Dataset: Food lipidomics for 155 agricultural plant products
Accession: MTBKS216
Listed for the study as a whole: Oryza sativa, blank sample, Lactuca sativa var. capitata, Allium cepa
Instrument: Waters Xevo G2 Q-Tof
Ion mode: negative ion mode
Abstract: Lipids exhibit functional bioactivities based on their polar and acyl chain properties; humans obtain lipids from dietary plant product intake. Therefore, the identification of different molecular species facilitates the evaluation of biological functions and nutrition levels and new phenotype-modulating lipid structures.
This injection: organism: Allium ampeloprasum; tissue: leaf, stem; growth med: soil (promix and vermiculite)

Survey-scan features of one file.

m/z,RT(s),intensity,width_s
904.466,176,2.5e2,3
903.488,176,4.4e2,3
672.476,176,2.8e2,1
174.955,176,1.9e2,2
868.501,176,3.9e2,4
874.538,177,3.7e2,3
513.309,177,3.1e2,3
914.378,177,2.5e2,2
115.919,177,2.5e2,3
888.489,178,4.7e2,4
828.494,178,4.0e2,6
841.504,178,3.3e2,3
281.248,178,5.2e2,5
255.828,178,4.9e2,2
662.446,179,3.0e2,4
885.462,179,5.5e2,3
831.498,179,4.1e2,3
696.464,179,3.5e2,5
847.512,179,3.5e2,3
116.927,179,3.2e2,3
257.812,179,3.2e2,2
160.844,179,2.7e2,2
774.501,179,2.5e2,2
605.401,179,6.2e2,3
322.714,179,3.2e2,7
840.529,180,3.2e2,2
671.462,180,7.2e2,2
137.006,180,3.3e2,2
695.461,180,5.0e2,4
255.821,181,5.5e2,1
221.841,181,7.7e2,8
760.474,181,2.6e2,4
144.880,182,4.3e2,2
118.926,182,2.3e2,1
930.611,182,2.1e2,2
691.430,182,5.0e2,1
761.495,182,3.3e2,4
838.542,182,2.3e2,2
696.478,182,2.0e2,2
759.481,182,4.4e2,3
670.453,182,2.9e2,5
261.886,182,1.9e2,2
195.810,183,6.9e2,4
884.558,183,3.7e2,2
153.868,183,2.8e2,2
144.923,183,2.3e2,2
728.455,183,5.6e2,2
823.482,183,5.2e2,2
840.539,183,2.8e2,2
124.053,183,2.9e2,3
842.570,183,5.8e2,2
945.581,183,2.1e2,2
759.492,184,6.6e2,1
946.589,184,5.2e2,3
832.536,184,4.4e2,6
257.814,184,3.2e2,3
759.463,184,4.5e2,1
697.482,184,2.5e2,4
142.883,184,2.4e2,3
765.480,184,2.1e2,2
977.611,185,3.5e2,2
137.007,185,3.2e2,3
956.532,185,3.1e2,3
927.559,185,2.4e2,4
975.586,185,5.8e2,4
101.934,185,4.1e2,1
990.569,185,3.8e2,3
992.576,185,2.0e2,2
322.721,185,2.2e2,2
134.031,186,5.2e2,2
485.282,186,2.4e2,3
255.820,186,3.5e2,4
816.550,186,3.2e2,2
854.527,186,4.1e2,2
840.536,186,3.0e2,3
936.564,186,2.4e2,2
825.545,186,2.3e2,1
790.523,186,2.3e2,3
812.478,187,3.9e2,2
106.042,187,2.4e2,4
839.546,187,1.9e2,2
219.846,187,7.5e2,3
825.491,187,7.3e2,3
827.506,188,5.2e2,3
585.380,188,3.8e2,2
874.538,188,2.3e2,2
851.497,188,2.2e2,3
741.414,188,4.7e2,3
142.881,188,2.9e2,4
257.825,188,2.1e2,4
112.997,188,5.0e2,3
144.926,188,2.9e2,5
836.510,189,6.8e2,4
669.455,189,5.1e2,8
123.055,189,3.6e2,3
828.517,189,2.0e2,3
322.715,190,3.4e2,5
160.841,190,2.6e2,4
137.011,191,2.6e2,5
979.422,191,5.0e2,6
838.735,191,4.7e2,3
124.047,192,2.9e2,4
978.409,193,3.4e2,4
162.841,193,2.0e2,6
787.465,193,5.8e2,5
905.468,194,6.7e2,5
800.539,194,4.5e2,3
922.592,194,2.8e2,4
130.038,194,2.5e2,4
257.818,194,2.2e2,4
825.497,195,5.4e2,6
800.551,195,3.3e2,5
670.434,195,2.1e2,4
672.468,196,3.2e2,7
142.884,196,2.1e2,6
194.085,196,2.1e2,4
713.451,196,1.9e2,5
219.841,196,7.2e2,7
847.487,196,3.8e2,4
619.421,197,5.8e2,3
840.529,197,4.7e2,3
859.396,198,5.0e2,4
828.506,198,2.8e2,4
829.490,199,6.9e2,5
320.710,199,5.2e2,3
830.507,199,4.6e2,7
157.932,199,2.7e2,6
199.806,200,3.0e2,4
431.373,200,2.4e2,4
922.332,200,2.0e2,6
195.807,202,5.0e2,6
844.520,202,4.1e2,4
199.801,202,3.9e2,4
1013.555,202,3.5e2,6
920.331,202,2.3e2,4
981.433,202,2.8e2,2
200.856,202,1.9e2,9
663.450,203,2.5e2,6
736.272,204,2.4e2,6
790.483,205,5.0e2,4
1008.544,205,2.4e2,8
134.032,205,2.0e2,9
148.051,206,2.4e2,3
945.543,206,2.3e2,8
956.572,207,6.9e2,5
127.055,207,2.8e2,8
125.035,207,3.4e2,3
1023.591,209,2.8e2,9
187.943,209,2.2e2,18
791.494,211,7.8e2,14
834.502,211,3.1e2,7
836.417,213,3.0e2,8
838.420,218,4.6e2,6
320.714,218,3.7e2,14
997.615,222,7.7e2,4
798.528,222,6.3e2,14
1516.987,222,4.2e2,7
322.721,223,5.3e2,12
142.880,223,2.0e2,22
815.512,225,3.7e2,19
1461.044,227,5.1e2,8
698.480,231,5.1e2,12
1469.997,233,3.6e2,9
485.291,233,2.9e2,16
969.536,233,2.6e2,10
127.050,235,3.6e2,8
180.840,237,7.6e2,33
890.565,237,6.3e2,14
1496.048,237,3.0e2,11
1503.059,238,5.6e2,8
786.515,238,2.5e2,8
1529.091,243,2.4e2,11
106.040,244,2.8e2,15
688.494,246,7.6e2,6
816.545,246,5.8e2,10
100.930,246,5.1e2,15
819.547,247,4.8e2,13
894.574,247,2.6e2,11
1584.120,248,6.4e2,6
811.559,249,6.0e2,5
1557.104,249,5.7e2,3
194.084,249,2.2e2,6
752.537,250,2.8e2,7
941.623,251,7.2e2,5
901.558,251,4.0e2,9
124.045,251,2.8e2,6
818.597,251,2.7e2,7
1475.091,253,4.7e2,8
1456.054,255,4.0e2,9
1013.650,255,3.2e2,5
991.554,255,2.0e2,9
842.594,257,7.6e2,6
1500.089,257,2.9e2,11
950.509,257,1.9e2,10
1586.152,258,4.8e2,8
880.543,258,3.8e2,7
833.523,258,3.2e2,4
465.434,259,7.5e2,5
746.581,259,6.7e2,6
1524.114,259,4.9e2,7
